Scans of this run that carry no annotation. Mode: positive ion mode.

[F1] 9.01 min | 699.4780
(329.2410 6) | (699.4791 100)

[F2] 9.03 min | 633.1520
(223.0625 7) | (225.0609 3) | (283.2656 3) | (299.0596 3) | (301.0622 5) | (355.0717 5) | (356.0688 6) | (357.0675 10) | (358.0709 4) | (633.1506 100)

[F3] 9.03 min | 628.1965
(223.0633 50) | (225.0416 32) | (281.0504 17) | (285.0112 31) | (299.0618 33) | (355.0703 100) | (356.0724 36) | (357.0673 19) | (359.0296 19) | (371.1030 16)

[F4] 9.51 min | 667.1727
(149.0460 38) | (221.0831 34) | (225.0428 29) | (239.0937 31) | (299.0636 28) | (311.2942 93) | (341.0186 64) | (355.0708 45) | (359.0270 100) | (360.0276 49)

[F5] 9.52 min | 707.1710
(223.0643 4) | (287.0079 3) | (299.0607 4) | (355.0726 5) | (356.0689 7) | (357.0685 7) | (358.0677 3) | (359.0281 4) | (361.0261 3) | (707.1704 100)

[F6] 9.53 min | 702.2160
(223.0633 46) | (281.0514 19) | (285.0107 18) | (299.0627 41) | (355.0698 100) | (356.0733 30) | (357.0703 18) | (359.0284 39) | (371.1021 20) | (429.0908 20)

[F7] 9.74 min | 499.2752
(497.2758 4) | (497.3808 7) | (499.2755 100)

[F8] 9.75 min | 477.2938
(91.0538 7) | (147.1156 9) | (253.0410 100) | (254.0464 14) | (307.1115 6) | (309.1046 61) | (310.1100 8) | (365.1668 34) | (366.1696 7) | (461.2679 7)

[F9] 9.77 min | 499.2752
(80.9471 3) | (497.3778 5) | (499.2751 100)

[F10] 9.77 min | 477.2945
(91.0518 4) | (147.1163 14) | (253.0422 100) | (254.0459 9) | (271.0535 8) | (309.1047 55) | (310.1096 9) | (365.1672 37) | (366.1710 10) | (475.3093 4)

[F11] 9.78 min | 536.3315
(253.0430 53) | (282.2806 69) | (283.2831 14) | (299.3063 13) | (309.1055 89) | (310.1081 25) | (365.1685 100) | (366.1718 19) | (421.2293 16) | (499.2773 23)

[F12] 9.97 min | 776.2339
(223.0637 22) | (281.0524 22) | (285.0089 19) | (299.0623 36) | (355.0703 100) | (356.0711 26) | (357.0683 21) | (359.0291 28) | (371.1016 34) | (429.0864 18)

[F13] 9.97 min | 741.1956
(149.0445 40) | (167.0557 22) | (221.0826 21) | (239.0957 28) | (281.0507 50) | (299.0612 100) | (341.0186 31) | (355.0692 24) | (359.0293 58) | (415.0365 31)

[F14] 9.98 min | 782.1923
(223.0629 5) | (299.0635 4) | (301.0573 4) | (355.0701 10) | (356.0695 5) | (357.0672 10) | (358.0721 4) | (361.0215 4) | (373.0997 3) | (782.1896 100)

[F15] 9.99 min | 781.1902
(223.0649 10) | (281.0509 6) | (299.0624 8) | (300.0646 5) | (301.0603 9) | (355.0696 14) | (356.0689 14) | (357.0709 17) | (361.0265 6) | (781.1892 100)

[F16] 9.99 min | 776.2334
(223.0631 36) | (281.0517 23) | (285.0097 18) | (299.0611 35) | (341.0195 17) | (355.0690 100) | (356.0710 32) | (357.0675 22) | (359.0288 29) | (371.1014 39)

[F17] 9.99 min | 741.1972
(149.0449 31) | (225.0432 21) | (239.0952 27) | (281.0511 48) | (299.0620 100) | (300.0599 22) | (341.0176 21) | (355.0696 26) | (359.0267 42) | (415.0351 33)

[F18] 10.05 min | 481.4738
(198.1844 12) | (225.2314 15) | (226.2177 100) | (227.2201 22) | (243.2442 15) | (281.2941 22) | (282.2807 81) | (283.2847 15) | (299.3050 12) | (310.3135 15)

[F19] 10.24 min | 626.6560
(355.0676 5) | (393.9696 6) | (456.9833 5) | (477.9857 5) | (541.0116 13) | (542.0192 6) | (559.0139 5) | (623.0325 100) | (624.0364 65) | (625.0375 6)

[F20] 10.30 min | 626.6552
(190.9006 6) | (456.9928 6) | (476.9883 4) | (478.9961 8) | (540.0052 6) | (541.0135 14) | (622.0280 6) | (623.0311 100) | (624.0332 77) | (625.0346 13)

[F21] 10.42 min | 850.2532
(223.0626 20) | (299.0614 29) | (341.0194 14) | (355.0705 100) | (356.0720 32) | (357.0663 18) | (359.0287 25) | (371.1007 33) | (372.1038 16) | (429.0890 22)

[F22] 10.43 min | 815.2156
(149.0456 21) | (221.0840 26) | (239.0954 24) | (281.0500 20) | (299.0612 50) | (355.0698 100) | (356.0689 30) | (357.0680 17) | (359.0320 19) | (415.0371 25)

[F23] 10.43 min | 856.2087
(281.0530 14) | (299.0606 17) | (355.0706 43) | (356.0698 44) | (357.0673 41) | (358.0683 18) | (372.1017 16) | (373.0997 14) | (431.0888 16) | (856.2090 100)

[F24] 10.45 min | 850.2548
(223.0635 20) | (281.0499 16) | (285.0112 13) | (299.0612 33) | (355.0706 100) | (356.0702 32) | (357.0665 21) | (359.0309 31) | (371.0994 31) | (429.0902 20)

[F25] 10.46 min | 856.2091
(73.0479 13) | (190.8988 19) | (299.0624 17) | (355.0696 41) | (356.0718 32) | (357.0663 48) | (358.0670 12) | (359.0348 12) | (359.0691 15) | (856.2108 100)

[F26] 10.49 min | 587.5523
(558.0205 16) | (587.5489 100)

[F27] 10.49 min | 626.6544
(415.9737 6) | (477.9895 8) | (479.9896 6) | (540.0167 8) | (541.0091 18) | (542.0143 8) | (559.0278 6) | (623.0329 100) | (624.0363 94) | (625.0341 15)

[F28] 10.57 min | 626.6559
(190.9000 7) | (457.1898 6) | (477.9888 5) | (513.2531 7) | (541.0112 14) | (542.0126 5) | (622.0172 6) | (623.0312 100) | (624.0364 65) | (625.0372 9)

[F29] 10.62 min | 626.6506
(190.9018 7) | (456.9937 4) | (478.9934 6) | (540.0090 6) | (541.0043 11) | (542.0125 7) | (559.0179 7) | (623.0314 100) | (624.0338 64) | (625.0465 7)

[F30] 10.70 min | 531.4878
(316.8000 3) | (318.7893 4) | (336.8052 5) | (363.7878 3) | (381.7998 7) | (408.7895 4) | (426.7969 3) | (453.7843 3) | (529.4165 3) | (531.4892 100)

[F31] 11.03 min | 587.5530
(235.1302 6) | (308.2940 8) | (558.0159 5) | (585.4525 9) | (587.5497 100)

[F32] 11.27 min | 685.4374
(685.4380 100)

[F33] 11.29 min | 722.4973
(495.2680 10) | (496.2692 3) | (551.3298 10) | (552.3345 4) | (607.3896 9) | (608.3936 3) | (663.4583 8) | (664.4597 4) | (685.4385 100) | (686.4401 30)

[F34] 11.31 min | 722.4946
(495.2677 14) | (496.2630 3) | (551.3289 12) | (552.3334 7) | (607.3954 10) | (608.3917 3) | (663.4599 7) | (664.4698 3) | (685.4376 100) | (686.4391 37)

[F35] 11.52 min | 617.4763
(331.9577 4) | (415.9760 5) | (455.9904 5) | (475.9957 5) | (477.9910 12) | (540.0083 27) | (558.0220 7) | (559.5187 100) | (560.5245 34) | (615.5796 7)

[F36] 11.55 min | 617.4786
(393.9731 6) | (455.9848 5) | (475.9952 5) | (477.9903 17) | (540.0137 19) | (558.0156 12) | (559.5197 100) | (560.5204 37) | (561.5304 6) | (615.5825 13)

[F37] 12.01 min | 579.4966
(90.9767 6) | (158.9629 6) | (184.8934 4) | (576.4190 5) | (577.3910 7) | (579.4946 100)

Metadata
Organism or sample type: Acinonyx jubatus
Instrument: maXis
Preparation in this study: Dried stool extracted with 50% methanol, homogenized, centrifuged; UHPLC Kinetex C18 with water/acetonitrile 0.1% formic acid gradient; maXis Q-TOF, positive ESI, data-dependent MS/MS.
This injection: health: healthy; material: feces
Dataset: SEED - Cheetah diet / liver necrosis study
